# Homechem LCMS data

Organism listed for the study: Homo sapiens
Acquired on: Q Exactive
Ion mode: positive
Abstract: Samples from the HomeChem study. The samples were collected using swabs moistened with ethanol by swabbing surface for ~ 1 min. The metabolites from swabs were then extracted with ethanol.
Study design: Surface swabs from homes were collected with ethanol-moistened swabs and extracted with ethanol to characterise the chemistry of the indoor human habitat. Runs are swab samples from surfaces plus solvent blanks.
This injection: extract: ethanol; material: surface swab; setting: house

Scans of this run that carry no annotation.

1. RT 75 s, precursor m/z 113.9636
ProductMz,abundance
79.054,2
86.060,1
90.948,100
91.057,2
96.081,1
97.028,1
108.958,21
113.964,38

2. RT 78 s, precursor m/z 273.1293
ProductMz,abundance
123.044,2
130.123,3
167.070,2
201.073,2
273.131,100

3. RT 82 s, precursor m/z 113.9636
ProductMz,abundance
90.948,100
91.057,2
108.958,22
113.964,40

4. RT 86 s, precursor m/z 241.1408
ProductMz,abundance
93.070,6
95.049,8
99.044,10
109.065,7
135.081,6
151.039,6
167.070,7
197.129,8
223.095,10
241.138,100

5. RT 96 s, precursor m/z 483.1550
ProductMz,abundance
277.111,4
285.081,3
295.120,5
303.090,17
321.101,96
339.111,100
345.098,4
363.111,27
381.124,2
483.153,48

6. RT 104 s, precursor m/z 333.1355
ProductMz,abundance
121.065,7
137.060,66
167.070,100
173.079,11
181.063,6
181.086,8
197.078,8
213.091,8
275.111,21
301.107,9

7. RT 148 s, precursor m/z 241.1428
ProductMz,abundance
97.065,89
99.044,69
111.080,39
139.075,23
163.112,26
177.127,27
181.122,70
205.121,39
223.132,100
241.141,51

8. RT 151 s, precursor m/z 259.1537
ProductMz,abundance
97.065,20
101.060,13
111.080,21
139.075,17
159.117,14
163.112,11
177.128,16
205.122,25
223.133,24
259.151,100

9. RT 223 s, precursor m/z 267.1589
ProductMz,abundance
93.070,46
95.085,43
107.085,47
123.080,45
189.127,44
191.106,60
209.117,71
231.138,51
249.148,88
267.157,100

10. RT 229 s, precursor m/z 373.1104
ProductMz,abundance
170.963,3
178.932,3
188.974,3
196.942,31
214.953,100
232.964,11
309.067,3
327.078,30
345.089,8
350.095,3

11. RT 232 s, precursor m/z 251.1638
ProductMz,abundance
93.070,11
99.044,14
107.085,13
109.065,12
123.080,11
133.101,10
135.080,9
175.111,15
233.153,15
251.162,100

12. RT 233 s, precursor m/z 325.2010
ProductMz,abundance
81.070,13
93.070,16
95.085,16
97.064,12
99.044,27
107.086,13
119.085,12
123.080,13
156.011,14
325.197,100
